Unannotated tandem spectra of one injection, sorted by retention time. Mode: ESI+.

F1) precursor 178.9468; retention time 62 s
101.0012 = 999, 102.0003 = 164, 162.9704 = 156, 100.0772 = 146, 102.9953 = 144, 100.9765 = 89, 108.9961 = 88, 106.9959 = 86, 110.0084 = 85, 98.9962 = 83, 146.0102 = 82, 174.9822 = 82, 97.9907 = 74, 132.9967 = 74, 157.0096 = 74, 78.9752 = 68, 124.9536 = 67, 147.0060 = 67, 150.9098 = 67, 89.9977 = 62, 131.9964 = 62, 138.9693 = 62, 138.9975 = 62, 140.0013 = 62, 159.0087 = 61, 122.9459 = 58, 176.9784 = 58, 134.9536 = 55

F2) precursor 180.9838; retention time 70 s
101.0019 = 999, 141.9575 = 238, 162.9716 = 215, 180.9837 = 173, 144.9848 = 152, 97.9664 = 140, 102.9988 = 135, 140.0097 = 99, 97.0964 = 93, 119.0099 = 87, 123.9988 = 82, 132.9931 = 77, 151.9239 = 76, 101.0766 = 73, 102.0067 = 70, 163.0093 = 70, 168.9558 = 70, 112.9591 = 67, 120.9393 = 66, 143.9286 = 66, 96.9689 = 64, 144.0003 = 63, 141.0065 = 62, 93.0290 = 60, 114.9865 = 59, 149.9334 = 56, 104.0660 = 54, 101.9369 = 53, 139.0070 = 53, 146.0442 = 40, 159.9691 = 39

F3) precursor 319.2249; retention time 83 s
162.9724 = 999, 240.9868 = 316, 180.9813 = 261, 258.9937 = 124, 282.0182 = 94, 204.0044 = 77, 181.0558 = 76, 164.0199 = 70, 198.9951 = 70, 242.9815 = 69, 309.0183 = 69, 202.9822 = 66, 192.9599 = 65, 248.8668 = 65, 232.9101 = 59, 235.0078 = 54, 163.9893 = 51, 254.9098 = 51, 317.1607 = 51, 308.9133 = 50, 241.9883 = 48

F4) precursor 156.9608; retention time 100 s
116.0036 = 999, 106.9967 = 556, 146.0038 = 372, 116.9727 = 307, 97.9920 = 183, 88.9528 = 130, 116.9990 = 128, 147.0012 = 116, 90.9766 = 112, 115.9679 = 110, 141.9393 = 108, 102.9885 = 106, 136.9969 = 106, 118.0001 = 104, 133.9795 = 96, 107.9575 = 94, 143.9738 = 94, 134.9397 = 92, 142.9820 = 92, 114.0829 = 90, 125.1072 = 83, 137.0496 = 81, 119.0836 = 79, 119.0207 = 77, 156.9622 = 75

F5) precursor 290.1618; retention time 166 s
290.1597 = 999, 136.0598 = 422, 210.9365 = 110, 192.1342 = 108, 200.1114 = 108, 110.0608 = 106, 252.1685 = 106, 187.0422 = 105, 288.0841 = 105, 215.0614 = 103, 158.1193 = 101, 271.0500 = 101, 123.0632 = 96, 196.9535 = 96, 203.1440 = 96, 109.9919 = 94, 210.0557 = 94, 144.0554 = 92, 267.0442 = 92, 148.0701 = 90, 199.1299 = 89, 252.0705 = 89, 288.2429 = 89, 157.0873 = 87, 160.1355 = 87, 140.1065 = 85, 158.0592 = 83, 204.9579 = 83, 211.1187 = 83, 121.0599 = 82, 123.1140 = 82, 141.0090 = 82, 248.9611 = 82, 272.1456 = 80, 115.0504 = 78, 211.0402 = 78

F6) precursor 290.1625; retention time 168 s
290.1607 = 999, 136.0597 = 307, 160.1327 = 162, 169.0954 = 133, 137.0690 = 103, 254.0839 = 103, 273.2214 = 100, 220.0873 = 97, 263.0322 = 93, 193.0454 = 90, 226.0176 = 90, 249.0801 = 89, 220.9799 = 87, 245.1222 = 87, 141.0277 = 82, 182.1231 = 82, 233.1117 = 82, 246.0954 = 82, 148.0723 = 79, 193.0701 = 79, 207.0116 = 79, 270.7384 = 79, 274.7685 = 79, 138.0184 = 77, 213.0691 = 77, 224.9774 = 77, 241.1434 = 77, 191.0704 = 76, 211.1386 = 76, 244.0954 = 76, 130.0621 = 75, 136.9774 = 73, 174.0463 = 73, 251.0353 = 73, 259.0542 = 73, 146.0592 = 70

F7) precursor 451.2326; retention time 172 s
451.2291 = 999, 449.2118 = 551, 449.1402 = 77, 405.1895 = 76, 193.0841 = 73, 364.1894 = 70, 253.1014 = 69, 255.1066 = 61, 287.1273 = 60, 309.1404 = 58, 240.9302 = 57, 327.0947 = 57, 410.6762 = 57, 405.1207 = 55, 177.0860 = 53, 339.0819 = 53, 220.9977 = 52, 242.0592 = 52, 284.1265 = 52, 220.0400 = 50, 221.0717 = 50, 281.1030 = 50, 298.1912 = 50, 369.1555 = 50, 179.8818 = 50, 208.0438 = 50, 423.1812 = 50, 431.1247 = 49, 217.1062 = 48, 280.9995 = 48, 399.7144 = 48, 283.1137 = 47, 409.1489 = 47, 197.0901 = 46, 233.0770 = 46, 247.1332 = 46

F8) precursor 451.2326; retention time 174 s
451.2291 = 999, 449.2154 = 578, 253.1411 = 77, 449.2626 = 68, 448.2357 = 55, 317.1389 = 52, 255.1224 = 49, 318.0860 = 49, 221.1781 = 47, 289.1081 = 47, 330.1326 = 46, 394.1349 = 46, 124.9670 = 45, 376.1212 = 45, 91.0564 = 43, 142.0744 = 43, 214.1425 = 43, 391.0776 = 43, 148.0989 = 42, 229.0438 = 42, 332.0340 = 42, 177.0526 = 41, 438.2122 = 41, 206.1161 = 41, 135.0392 = 40, 135.0785 = 40, 364.0905 = 40, 376.0170 = 40, 202.0698 = 39, 225.1117 = 39, 235.0501 = 39, 269.0609 = 39, 361.1508 = 39, 433.1998 = 39, 161.0937 = 38, 197.9993 = 38

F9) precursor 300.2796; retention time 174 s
210.1563 = 999, 162.9722 = 910, 133.0803 = 843, 143.0749 = 766, 235.1722 = 766, 165.0946 = 755, 150.0601 = 744, 220.0998 = 721, 289.1419 = 721, 229.9726 = 688, 140.1429 = 655, 112.8999 = 644, 269.0737 = 622, 173.0681 = 610, 233.0647 = 610, 188.0750 = 599, 223.0291 = 599, 240.2345 = 599, 123.0784 = 588, 141.1504 = 588, 225.0460 = 588, 250.1051 = 588, 213.9940 = 577, 264.2343 = 577, 146.0513 = 566, 227.1560 = 566, 123.0387 = 544, 130.0645 = 544, 199.0678 = 544, 136.0588 = 533, 167.9249 = 533, 276.9370 = 533, 279.0842 = 522, 224.0949 = 511

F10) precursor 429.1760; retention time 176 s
429.1724 = 999, 217.1030 = 70, 167.0701 = 69, 145.0831 = 61, 427.2031 = 60, 103.0370 = 51, 278.0940 = 49, 358.0916 = 49, 316.1328 = 49, 277.0991 = 48, 255.0554 = 47, 137.0550 = 46, 165.0894 = 46, 404.1472 = 46, 390.6885 = 46, 424.1763 = 46, 213.0776 = 45, 326.0979 = 44, 136.0620 = 44, 189.0533 = 43, 338.3598 = 43, 156.0384 = 42, 240.1088 = 42, 250.1490 = 42, 111.0441 = 41, 123.1181 = 41, 125.0608 = 41, 229.0557 = 41, 130.0780 = 41, 131.0786 = 41, 144.0048 = 41, 343.0293 = 41, 415.1205 = 41, 205.9972 = 40, 214.0724 = 40, 221.0773 = 40

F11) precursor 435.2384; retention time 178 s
435.2348 = 999, 433.2181 = 255, 354.1178 = 34, 327.1519 = 33, 396.2634 = 30, 148.0649 = 30, 291.1658 = 27, 399.6901 = 27, 153.0543 = 27, 271.0067 = 26, 326.1016 = 26, 165.0516 = 26, 361.0998 = 26, 117.0700 = 25, 225.0668 = 25, 277.1356 = 25, 295.0899 = 25, 123.0850 = 25, 334.1116 = 25, 419.2102 = 25, 136.0610 = 25, 154.0285 = 25, 161.0987 = 25, 165.0919 = 24, 180.0872 = 24, 187.1234 = 24, 275.0916 = 24, 290.1342 = 24, 333.1690 = 24, 95.0420 = 24, 155.0752 = 24, 188.9411 = 24, 251.1385 = 24, 432.7250 = 24, 109.0979 = 23, 151.0540 = 23

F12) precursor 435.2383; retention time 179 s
435.2340 = 999, 433.2186 = 299, 389.2015 = 54, 147.1146 = 43, 252.1204 = 43, 198.0187 = 42, 167.0685 = 39, 156.0881 = 33, 325.0852 = 29, 368.1003 = 29, 275.1216 = 28, 259.0700 = 25, 339.4041 = 25, 405.0201 = 25, 144.0669 = 24, 255.1985 = 24, 414.6624 = 24, 417.2280 = 24, 177.0460 = 24, 180.1086 = 24, 191.0784 = 24, 276.0895 = 24, 336.1447 = 24, 403.6793 = 24, 203.0186 = 23, 223.0869 = 23, 258.0426 = 23, 273.1210 = 23, 147.0808 = 23, 375.1797 = 23, 144.0407 = 22, 152.0703 = 22, 213.0053 = 22, 285.1887 = 22, 293.0879 = 22, 335.1019 = 22

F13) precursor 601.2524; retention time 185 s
411.1628 = 999, 412.1584 = 495, 239.0868 = 438, 213.0720 = 376, 282.1010 = 330, 263.0897 = 314, 361.1560 = 304, 397.1588 = 299, 227.1103 = 283, 252.0853 = 283, 382.1703 = 278, 385.1422 = 273, 393.2850 = 273, 163.1055 = 268, 184.1401 = 268, 264.0882 = 268, 285.1379 = 268, 400.1115 = 268, 218.1069 = 263, 516.5681 = 263, 161.0959 = 258, 214.0634 = 258, 389.1748 = 258, 405.1837 = 258, 427.1982 = 258, 230.0989 = 252, 329.1204 = 252, 377.1266 = 252, 505.2624 = 252, 198.0885 = 247, 330.1428 = 247, 347.1774 = 242, 502.2469 = 242, 155.0727 = 232, 191.1029 = 232, 281.0455 = 232

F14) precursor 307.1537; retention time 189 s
307.1511 = 999, 291.1878 = 72, 132.0855 = 62, 178.0284 = 59, 227.1398 = 59, 49.9966 = 58, 136.9703 = 58, 266.1035 = 58, 232.1023 = 55, 305.1632 = 54, 277.1091 = 53, 214.1249 = 52, 247.1048 = 52, 271.1051 = 52, 151.0760 = 51, 225.1235 = 51, 227.9756 = 51, 256.8642 = 51, 152.9468 = 49, 157.1118 = 49, 203.0782 = 49, 229.0949 = 49, 231.1783 = 49, 270.0803 = 49, 190.1304 = 48, 216.0018 = 48, 227.1049 = 48, 209.1129 = 47, 290.1716 = 47, 111.0777 = 46, 177.0922 = 46, 191.0399 = 46, 213.1329 = 46, 291.1523 = 46, 153.0223 = 45, 161.0911 = 45

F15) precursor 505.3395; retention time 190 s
505.3333 = 999, 343.2247 = 126, 335.1784 = 124, 333.1336 = 120, 328.0923 = 118, 203.0981 = 113, 341.2327 = 113, 377.6821 = 111, 419.2062 = 109, 162.0550 = 107, 234.1080 = 105, 285.1028 = 105, 365.1468 = 103, 365.2305 = 103, 503.2998 = 103, 303.1050 = 101, 255.0968 = 100, 358.1788 = 100, 470.1825 = 100, 229.0407 = 98, 237.1388 = 96, 285.0072 = 92, 151.0393 = 90, 185.1384 = 90, 375.1605 = 90, 406.1545 = 90, 409.1364 = 90, 239.1199 = 88, 274.1582 = 88, 279.1875 = 88, 502.1674 = 88, 133.1009 = 86, 249.0704 = 86, 432.8617 = 86, 152.0611 = 85, 223.0646 = 85

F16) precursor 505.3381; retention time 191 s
183.0705 = 999, 438.1364 = 983, 355.0732 = 968, 438.2698 = 952, 329.1852 = 936, 193.1252 = 921, 127.0491 = 905, 430.0747 = 905, 469.1769 = 905, 422.8774 = 889, 419.2034 = 874, 486.3216 = 874, 173.0862 = 843, 261.1209 = 843, 248.0848 = 827, 467.0367 = 827, 243.0671 = 812, 453.1870 = 812, 144.9737 = 796, 187.1124 = 780, 285.0506 = 780, 436.2342 = 765, 235.0924 = 734, 403.1272 = 734, 474.9849 = 734, 503.3540 = 734, 131.0011 = 718, 357.1340 = 718, 174.0827 = 702, 242.1454 = 702, 312.0758 = 702, 135.0806 = 687, 165.0202 = 687, 346.0770 = 687, 459.1257 = 687, 161.0909 = 671

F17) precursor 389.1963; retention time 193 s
389.1928 = 999, 343.1493 = 597, 302.1463 = 206, 245.1147 = 191, 303.1176 = 173, 387.1739 = 147, 191.0643 = 125, 285.1431 = 123, 277.1802 = 117, 345.1672 = 112, 351.2090 = 107, 344.1624 = 100, 119.0446 = 89, 166.0579 = 84, 313.1285 = 83, 341.1336 = 81, 150.0633 = 79, 371.1806 = 77, 246.1136 = 76, 319.1467 = 72, 175.0742 = 71, 248.0914 = 69, 195.1155 = 62, 284.1478 = 62, 347.1336 = 62, 158.0639 = 60, 169.0937 = 60, 176.0785 = 59, 240.1028 = 59, 249.1208 = 59, 277.1357 = 59, 280.1259 = 58, 373.2317 = 57, 121.0684 = 56, 243.0903 = 55, 257.1477 = 55

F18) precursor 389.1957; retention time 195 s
389.1925 = 999, 343.1487 = 815, 371.1773 = 315, 387.1766 = 308, 285.1422 = 285, 344.1491 = 230, 302.1512 = 195, 245.1139 = 177, 303.1150 = 175, 277.1796 = 152, 206.0860 = 146, 244.1386 = 146, 372.1846 = 146, 166.0605 = 140, 303.1571 = 138, 205.0827 = 128, 231.0991 = 123, 278.1812 = 123, 165.0510 = 122, 277.1062 = 117, 317.1318 = 116, 177.1243 = 114, 175.0742 = 112, 201.0612 = 109, 247.0923 = 107, 345.1547 = 103, 149.0226 = 101, 351.2102 = 97, 214.0990 = 94, 340.1091 = 94, 93.0789 = 92, 215.0816 = 92, 311.2598 = 92, 151.0078 = 91, 287.1679 = 91, 191.0667 = 89

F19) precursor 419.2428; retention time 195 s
419.2401 = 999, 417.2234 = 319, 204.0611 = 63, 146.0737 = 60, 221.0895 = 60, 149.0914 = 58, 267.0498 = 57, 185.0089 = 55, 292.1691 = 54, 331.1753 = 53, 277.1824 = 52, 380.1183 = 52, 405.2010 = 52, 403.1243 = 51, 406.1631 = 51, 161.0964 = 49, 375.1899 = 49, 156.0809 = 48, 295.9680 = 48, 165.1613 = 48, 176.0633 = 48, 250.1872 = 48, 320.9040 = 48, 179.0659 = 47, 139.0751 = 46, 316.1900 = 46, 110.9751 = 45, 165.1254 = 45, 215.1021 = 44, 388.1597 = 44, 397.2473 = 44, 404.1519 = 44, 120.0894 = 43, 215.0553 = 43, 349.1171 = 43, 201.1233 = 42

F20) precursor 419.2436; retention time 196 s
419.2388 = 999, 417.2220 = 600, 317.1355 = 95, 263.1226 = 93, 391.1809 = 67, 291.0574 = 60, 221.0500 = 56, 157.1070 = 55, 166.0961 = 52, 183.9975 = 52, 413.8769 = 52, 217.0534 = 51, 357.1284 = 51, 396.2242 = 51, 121.0619 = 50, 123.0432 = 50, 207.1032 = 50, 134.1064 = 49, 179.0685 = 49, 183.0591 = 49, 206.0962 = 49, 234.0838 = 49, 313.0899 = 49, 375.1724 = 49, 158.0415 = 48, 277.1226 = 48, 306.0370 = 48, 317.1674 = 48, 151.0737 = 47, 174.1277 = 47, 136.9332 = 47, 353.2310 = 47, 381.1874 = 47, 145.0866 = 46, 346.1517 = 46, 410.1076 = 46

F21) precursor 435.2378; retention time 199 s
435.2341 = 999, 433.2159 = 769, 433.2565 = 257, 389.1923 = 207, 349.1532 = 166, 433.1188 = 164, 259.1290 = 146, 420.2096 = 141, 232.9250 = 133, 309.1372 = 131, 135.1132 = 126, 137.0613 = 126, 161.0937 = 114, 324.1100 = 110, 334.2101 = 110, 251.7289 = 108, 297.0576 = 107, 411.1198 = 107, 190.0976 = 105, 207.1004 = 105, 267.0535 = 105, 279.1175 = 105, 290.1548 = 105, 399.6706 = 105, 245.1003 = 103, 327.1918 = 103, 336.0319 = 103, 187.0773 = 101, 194.0866 = 101, 263.1193 = 101, 163.1033 = 99, 197.0789 = 99, 365.2079 = 99, 149.0670 = 97, 244.1384 = 97, 245.0224 = 97

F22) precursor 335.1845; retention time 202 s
335.1809 = 999, 121.0640 = 112, 147.1171 = 111, 333.1670 = 99, 137.0566 = 97, 297.1842 = 97, 181.1198 = 93, 201.1259 = 93, 315.1926 = 92, 333.2107 = 92, 269.1195 = 75, 171.1163 = 72, 279.2404 = 70, 123.0806 = 69, 263.1741 = 69, 121.1035 = 67, 157.0975 = 66, 194.1059 = 66, 232.0842 = 66, 237.1371 = 66, 257.9687 = 65, 290.1839 = 65, 296.1526 = 65, 169.0798 = 64, 277.1721 = 63, 145.0602 = 62, 195.0443 = 62, 259.2784 = 62, 175.1113 = 61, 264.0984 = 61, 291.0471 = 61, 161.0978 = 60, 309.2172 = 60, 179.9565 = 58, 180.0873 = 58, 231.0665 = 58

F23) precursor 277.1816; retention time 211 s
137.0570 = 999, 277.1778 = 513, 249.1828 = 312, 138.0593 = 224, 231.1722 = 175, 109.0617 = 155, 175.1071 = 129, 203.1747 = 107, 119.0826 = 102, 161.0962 = 83, 193.1207 = 80, 232.1750 = 79, 147.1129 = 78, 137.1301 = 76, 165.0891 = 72, 161.1301 = 61, 189.0970 = 60, 159.1114 = 57, 197.0981 = 57, 152.1125 = 54, 261.1435 = 54, 175.8942 = 53, 239.1504 = 53, 160.0871 = 51, 275.1112 = 51, 164.0806 = 50, 181.1253 = 50, 171.1188 = 49, 191.1141 = 49, 260.1088 = 49, 266.0522 = 49, 129.0671 = 49, 169.1055 = 48, 242.1609 = 48, 111.0396 = 47, 123.0805 = 47

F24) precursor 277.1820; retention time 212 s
137.0574 = 999, 277.1802 = 434, 231.1696 = 218, 125.0560 = 197, 111.0438 = 164, 249.1840 = 164, 250.1827 = 163, 179.1006 = 155, 165.0903 = 142, 131.0877 = 121, 138.0614 = 112, 258.0777 = 106, 275.2001 = 104, 203.1735 = 100, 207.1373 = 98, 147.0855 = 92, 137.1378 = 89, 109.0653 = 88, 177.1226 = 82, 242.2044 = 82, 252.0665 = 82, 146.1019 = 79, 231.9324 = 79, 103.0470 = 78, 142.0860 = 78, 161.0278 = 78, 193.1474 = 76, 148.0842 = 75, 139.1076 = 73, 247.0389 = 73, 195.9068 = 72, 232.1746 = 72, 161.1289 = 70, 234.9491 = 70, 151.1102 = 69, 192.9372 = 69

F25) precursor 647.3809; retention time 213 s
335.1797 = 999, 333.2025 = 136, 337.1196 = 105, 485.8215 = 97, 630.3448 = 97, 203.1774 = 89, 524.3788 = 89, 337.1922 = 87, 485.2645 = 87, 185.1329 = 86, 247.1640 = 84, 373.2120 = 84, 589.2360 = 84, 315.1997 = 82, 415.2866 = 82, 175.0110 = 79, 379.1416 = 79, 319.1159 = 78, 143.0985 = 76, 336.1804 = 76, 369.1549 = 76, 353.2192 = 74, 387.2094 = 74, 463.1778 = 74, 193.1170 = 73, 378.8742 = 73, 295.1905 = 71, 333.1625 = 71, 338.2755 = 71, 367.2190 = 71, 558.6024 = 71, 315.0941 = 70, 317.1704 = 70, 400.9922 = 70, 443.1085 = 70, 539.2780 = 70

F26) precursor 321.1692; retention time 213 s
321.1660 = 999, 162.9722 = 103, 241.1370 = 88, 217.1576 = 72, 229.1672 = 59, 209.1647 = 55, 130.0802 = 54, 245.1967 = 52, 258.1353 = 52, 285.1820 = 51, 319.1461 = 49, 232.1387 = 47, 166.9693 = 46, 241.2050 = 46, 135.0761 = 44, 245.1469 = 44, 188.1158 = 43, 163.9762 = 42, 143.0843 = 41, 208.1441 = 41, 273.0848 = 41, 295.1599 = 41, 151.1103 = 40, 302.9318 = 40, 198.1168 = 40, 127.1031 = 39, 191.1059 = 39, 221.1720 = 39, 164.9590 = 38, 201.1314 = 38, 296.1319 = 38, 195.0665 = 37, 301.2150 = 37, 305.1982 = 37, 106.0222 = 35, 159.0814 = 35

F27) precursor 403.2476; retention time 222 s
403.2457 = 999, 401.2304 = 597, 355.1828 = 170, 385.2421 = 142, 128.0092 = 138, 289.0789 = 123, 170.1090 = 121, 231.1000 = 121, 275.0887 = 121, 344.2585 = 121, 111.0380 = 112, 261.1473 = 108, 143.0869 = 105, 383.2265 = 105, 140.1404 = 103, 353.1495 = 103, 401.1866 = 99, 251.0000 = 97, 321.2035 = 95, 371.1776 = 95, 174.0778 = 93, 264.9079 = 90, 145.0603 = 88, 237.0778 = 88, 317.0930 = 88, 335.2117 = 88, 341.1670 = 86, 141.0679 = 84, 164.0759 = 84, 165.0180 = 84, 356.1926 = 84, 146.0545 = 82, 157.0921 = 82, 226.0925 = 82, 302.0598 = 82, 396.0936 = 82

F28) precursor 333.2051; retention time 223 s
333.2012 = 999, 331.1879 = 364, 147.0761 = 139, 131.0879 = 131, 161.1305 = 127, 157.1005 = 110, 185.0887 = 108, 315.1880 = 106, 331.1518 = 98, 299.1953 = 97, 158.0442 = 96, 167.0847 = 84, 243.2063 = 84, 151.1118 = 83, 202.1407 = 83, 234.1173 = 82, 219.1029 = 79, 225.1297 = 79, 243.1039 = 79, 265.1087 = 79, 208.1041 = 77, 269.1918 = 77, 101.9490 = 76, 159.1142 = 76, 147.1075 = 75, 107.0516 = 73, 149.0913 = 73, 290.1909 = 73, 135.1132 = 72, 159.0841 = 72, 177.0869 = 72, 201.9624 = 72, 189.1658 = 70, 238.1331 = 70, 313.2168 = 70, 123.0774 = 69

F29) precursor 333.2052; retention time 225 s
333.2007 = 999, 187.1478 = 202, 331.1826 = 187, 125.0611 = 106, 252.0570 = 105, 261.1177 = 102, 317.2011 = 100, 148.0890 = 97, 263.1899 = 96, 325.0992 = 94, 267.7658 = 85, 300.1995 = 85, 308.1607 = 85, 313.9987 = 85, 169.0770 = 82, 219.1324 = 81, 127.0716 = 79, 207.1085 = 79, 213.1327 = 79, 218.9691 = 79, 285.1313 = 79, 172.1369 = 76, 219.1017 = 76, 275.2763 = 76, 281.1859 = 76, 301.1756 = 76, 316.1963 = 76, 232.9276 = 75, 249.1487 = 75, 310.9447 = 75, 109.1082 = 73, 135.1153 = 73, 154.0778 = 73, 131.0473 = 71, 194.1029 = 71, 233.1676 = 71

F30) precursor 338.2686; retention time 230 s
338.2657 = 999, 296.1323 = 98, 306.0267 = 73, 287.2431 = 70, 265.8515 = 63, 299.0818 = 63, 300.2015 = 63, 273.1279 = 60, 195.1168 = 56, 288.1310 = 56, 336.2204 = 56, 205.0375 = 55, 247.8941 = 54, 133.1102 = 53, 129.1015 = 51, 148.0360 = 51, 194.1116 = 51, 263.0646 = 51, 242.1862 = 49, 336.1863 = 49, 135.0889 = 48, 162.9763 = 48, 217.0010 = 48, 321.2392 = 48, 215.1545 = 47, 244.1820 = 47, 313.1577 = 47, 214.0028 = 45, 277.1094 = 45, 241.1157 = 44, 181.1173 = 43, 278.9048 = 42, 319.2303 = 42, 130.0712 = 41, 182.1044 = 41, 257.9758 = 41

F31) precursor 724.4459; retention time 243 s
437.1913 = 999, 438.1971 = 424, 357.1923 = 132, 721.3322 = 116, 439.1940 = 87, 589.2171 = 81, 578.3199 = 75, 502.1808 = 69, 441.2086 = 67, 646.0987 = 67, 135.0807 = 66, 686.2889 = 65, 687.7601 = 65, 182.0585 = 63, 193.0894 = 63, 665.7341 = 63, 237.0836 = 62, 437.4164 = 62, 230.0690 = 61, 678.7646 = 61, 721.4552 = 61, 310.2259 = 59, 317.1742 = 59, 389.1362 = 59, 504.4402 = 59, 640.0822 = 59, 315.9595 = 58, 722.3658 = 58, 373.1623 = 56, 415.1084 = 56, 707.3626 = 55, 171.0759 = 54, 572.2332 = 54, 523.8096 = 52, 534.7673 = 52, 185.0924 = 51

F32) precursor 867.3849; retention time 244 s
453.1653 = 999, 454.1731 = 251, 455.1659 = 134, 437.2061 = 81, 323.2106 = 75, 438.1946 = 71, 357.1878 = 63, 226.9456 = 61, 391.1958 = 60, 406.2583 = 60, 629.2904 = 60, 656.3937 = 60, 801.4789 = 60, 93.0672 = 59, 368.2336 = 59, 175.0425 = 58, 453.3648 = 58, 759.3574 = 58, 852.4372 = 58, 824.8742 = 57, 501.1993 = 55, 438.2738 = 54, 573.1898 = 54, 825.4174 = 54, 540.1516 = 52, 449.0692 = 51, 497.7652 = 51, 637.2845 = 51, 796.2751 = 51, 379.1995 = 49, 299.2015 = 48, 395.1424 = 48, 865.4691 = 48, 397.1985 = 47, 540.3043 = 47, 242.9265 = 46

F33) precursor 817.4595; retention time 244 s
437.1928 = 999, 438.1949 = 155, 439.1846 = 123, 403.2395 = 109, 197.0338 = 108, 717.6954 = 94, 179.0867 = 88, 437.9947 = 83, 585.2901 = 83, 709.2740 = 83, 227.0596 = 80, 401.2136 = 78, 719.3014 = 78, 415.1484 = 77, 163.0669 = 75, 357.2141 = 72, 379.1956 = 72, 399.2083 = 72, 629.6000 = 72, 702.9748 = 72, 773.0594 = 72, 284.0802 = 71, 432.2030 = 71, 147.1217 = 69, 656.2255 = 69, 303.1497 = 66, 688.5999 = 66, 716.2192 = 66, 727.3309 = 66, 469.1035 = 65, 425.2094 = 63, 431.1815 = 63, 265.1470 = 62, 402.1845 = 62, 404.2637 = 62, 423.2048 = 62

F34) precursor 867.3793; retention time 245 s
453.1636 = 999, 454.1685 = 455, 455.1593 = 241, 437.1899 = 133, 456.1766 = 102, 453.0981 = 65, 286.1203 = 53, 783.5658 = 52, 680.3725 = 52, 450.1077 = 48, 809.5009 = 48, 373.1082 = 47, 692.4550 = 46, 708.6910 = 46, 717.8238 = 46, 155.0999 = 45, 706.7482 = 44, 829.7925 = 44, 405.2281 = 43, 439.2079 = 42, 513.1902 = 42, 451.1133 = 41, 491.7577 = 41, 275.1343 = 40, 378.1036 = 40, 432.1329 = 40, 570.8433 = 40, 591.6542 = 40, 649.7866 = 40, 817.0616 = 40, 375.1343 = 38, 781.7115 = 38, 569.8830 = 37, 703.4554 = 37, 706.9281 = 37, 438.1866 = 36

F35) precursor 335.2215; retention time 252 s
335.2169 = 999, 333.2057 = 140, 281.1838 = 120, 171.1132 = 117, 261.1505 = 103, 299.1994 = 95, 179.1351 = 80, 185.1355 = 77, 253.1964 = 70, 319.2267 = 65, 137.0614 = 57, 129.0659 = 56, 193.0731 = 56, 265.1444 = 55, 119.9629 = 54, 179.9593 = 54, 159.1168 = 52, 282.0516 = 52, 329.8797 = 52, 151.1129 = 51, 203.1125 = 51, 209.0729 = 51, 225.1566 = 51, 197.1153 = 50, 219.1351 = 50, 273.2628 = 50, 301.1990 = 50, 146.0665 = 49, 221.1250 = 49, 97.0611 = 48, 167.0853 = 48, 190.1279 = 48, 121.0663 = 47, 179.1033 = 47, 209.1506 = 47, 223.0322 = 47

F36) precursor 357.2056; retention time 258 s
357.2018 = 999, 355.2812 = 75, 339.2014 = 37, 171.0577 = 37, 159.1191 = 29, 258.8971 = 26, 280.8959 = 26, 174.0777 = 25, 189.1259 = 25, 230.0419 = 25, 355.1790 = 25, 120.9918 = 25, 202.1433 = 24, 355.2237 = 24, 339.8958 = 24, 277.1622 = 24, 207.0340 = 23, 279.0898 = 23, 133.0619 = 23, 176.1320 = 23, 287.1619 = 23, 183.0374 = 22, 137.1311 = 21, 219.1023 = 21, 130.0734 = 21, 163.0702 = 20, 181.1225 = 20, 290.1140 = 20, 318.2563 = 20, 215.0755 = 19, 215.1102 = 19, 288.9185 = 19, 198.9894 = 19, 328.8752 = 19, 179.0684 = 18, 259.1277 = 18

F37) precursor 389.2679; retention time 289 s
389.2639 = 999, 149.0197 = 162, 220.0842 = 110, 387.2383 = 100, 144.0479 = 98, 176.0132 = 92, 359.8755 = 92, 357.1644 = 91, 279.1606 = 89, 333.2718 = 87, 350.8705 = 87, 358.1859 = 84, 127.0089 = 83, 260.9187 = 83, 368.2265 = 83, 372.9279 = 83, 291.1795 = 78, 293.2073 = 78, 370.2766 = 78, 228.1229 = 76, 371.2496 = 76, 345.1839 = 75, 383.0430 = 75, 323.1181 = 73, 195.1249 = 71, 202.1575 = 70, 314.8426 = 68, 360.0832 = 68, 367.0168 = 68, 150.0308 = 67, 348.2210 = 67, 367.6729 = 67, 275.1346 = 65, 341.1776 = 65, 342.8820 = 65, 372.8894 = 64

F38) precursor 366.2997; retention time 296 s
366.2955 = 999, 261.8485 = 67, 289.8901 = 67, 327.1987 = 67, 207.1030 = 62, 233.9313 = 60, 252.0856 = 60, 333.1227 = 60, 359.2337 = 60, 347.1890 = 59, 145.1104 = 58, 229.1159 = 58, 315.0967 = 57, 342.1929 = 57, 350.2626 = 54, 288.8913 = 53, 300.1459 = 53, 323.0499 = 53, 349.2825 = 53, 158.9885 = 51, 221.0359 = 51, 362.9213 = 51, 183.2097 = 50, 231.7718 = 49, 317.2024 = 49, 349.2355 = 49, 257.1800 = 48, 332.2695 = 48, 333.2861 = 48, 359.2601 = 48, 212.0681 = 46, 331.2686 = 46, 364.1927 = 46

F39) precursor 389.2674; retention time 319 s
389.2639 = 999, 358.9928 = 141, 278.0578 = 76, 170.0493 = 74, 331.6607 = 73, 345.0048 = 71, 308.1229 = 70, 273.0786 = 69, 367.1479 = 65, 358.3821 = 64, 291.1831 = 62, 343.0002 = 62, 384.1470 = 62, 278.8649 = 60, 386.7609 = 60, 287.0880 = 57, 309.1969 = 57, 149.0233 = 55, 360.0646 = 55, 135.0508 = 53, 147.1148 = 50, 247.0393 = 50, 225.1566 = 49, 157.0971 = 48, 201.0809 = 48, 357.1699 = 48, 368.8879 = 48, 323.2149 = 47, 350.8857 = 47, 288.9187 = 46, 318.8961 = 46, 62.9355 = 44, 341.1559 = 44, 356.3691 = 44, 373.1781 = 44, 182.9999 = 43

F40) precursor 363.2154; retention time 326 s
363.2124 = 999, 158.9655 = 109, 361.2340 = 95, 263.1972 = 70, 212.0827 = 65, 156.1059 = 61, 321.0647 = 59, 287.1759 = 57, 129.0654 = 55, 186.9197 = 55, 344.2218 = 54, 135.1134 = 50, 161.0914 = 50, 274.8909 = 46, 283.1862 = 46, 295.1811 = 46, 251.1295 = 44, 308.2245 = 44, 307.1422 = 42, 226.9492 = 41, 282.7208 = 41, 327.2319 = 41, 227.1443 = 40

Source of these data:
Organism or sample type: Cyanobacteria
MS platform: maXis
Preparation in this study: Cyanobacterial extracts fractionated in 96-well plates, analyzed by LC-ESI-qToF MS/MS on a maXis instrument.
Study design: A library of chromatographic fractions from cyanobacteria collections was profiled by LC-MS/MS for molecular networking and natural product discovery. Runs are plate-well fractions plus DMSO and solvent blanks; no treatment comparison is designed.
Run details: method: LC-ESI-qToF MS/MS, maXis
Project: Cyanobacteria
Repository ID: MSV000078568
